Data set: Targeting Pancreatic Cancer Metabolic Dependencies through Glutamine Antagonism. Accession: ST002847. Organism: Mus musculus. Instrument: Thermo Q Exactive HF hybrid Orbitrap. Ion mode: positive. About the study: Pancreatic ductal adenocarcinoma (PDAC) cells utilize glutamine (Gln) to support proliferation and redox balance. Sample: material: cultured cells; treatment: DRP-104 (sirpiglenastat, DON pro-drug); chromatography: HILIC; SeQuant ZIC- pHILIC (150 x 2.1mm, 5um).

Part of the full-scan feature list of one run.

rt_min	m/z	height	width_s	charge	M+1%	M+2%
6.72	533.1087	3.6e4	18	-	-	-
6.75	212.0399	2.4e5	10	-	-	-
6.75	120.0565	1.0e5	17	-	-	-
6.75	166.0466	1.0e5	18	-	-	-
6.75	815.6963	9.5e4	45	-	-	-
6.75	129.0776	6.1e4	19	-	-	-
6.75	143.0814	4.9e4	45	-	-	-
6.75	578.2725	4.4e4	32	-	-	-
6.75	422.1828	3.7e4	35	-	-	-
6.75	121.8863	3.7e4	37	-	-	-
6.75	839.6328	3.6e4	11	-	-	-
6.75	508.3205	3.5e4	38	-	-	-
6.77	77.9896	1.7e5	16	-	-	-
6.77	267.0579	1.6e5	18	-	-	-
6.77	121.8959	1.4e5	12	-	-	-
6.77	121.8729	1.3e5	9	-	-	-
6.77	77.9991	1.0e5	9	-	-	-
6.77	78.0219	7.9e4	7	-	-	-
6.77	178.1176	7.8e4	18	-	-	-
6.77	749.6225	7.8e4	38	-	-	-
6.77	740.5541	6.3e4	43	1	57	-
6.77	767.5741	5.8e4	10	-	-	-
6.77	835.6636	5.4e4	50	1	81	-
6.77	128.1072	4.5e4	16	-	-	-
6.77	166.0081	3.4e4	13	-	-	-
6.79	121.8761	2.1e5	13	-	-	-
6.79	236.0725	2.1e5	27	-	-	-
6.79	91.0547	1.9e5	14	-	-	-
6.79	88.0761	1.2e5	21	-	-	-
6.79	231.1337	1.2e5	217	-	-	-
6.79	120.0576	1.0e5	12	-	-	-
6.79	166.0482	8.9e4	10	-	-	-
6.79	199.1161	6.9e4	17	-	-	-
6.79	121.9194	6.8e4	14	-	-	-
6.79	77.9775	6.4e4	14	-	-	-
6.79	211.3645	6.2e4	52	-	-	-
6.79	176.0718	6.0e4	21	-	-	-
6.79	121.0778	5.6e4	16	-	-	-
6.79	129.0785	5.2e4	16	-	-	-
6.79	70.0658	4.6e4	13	-	-	-
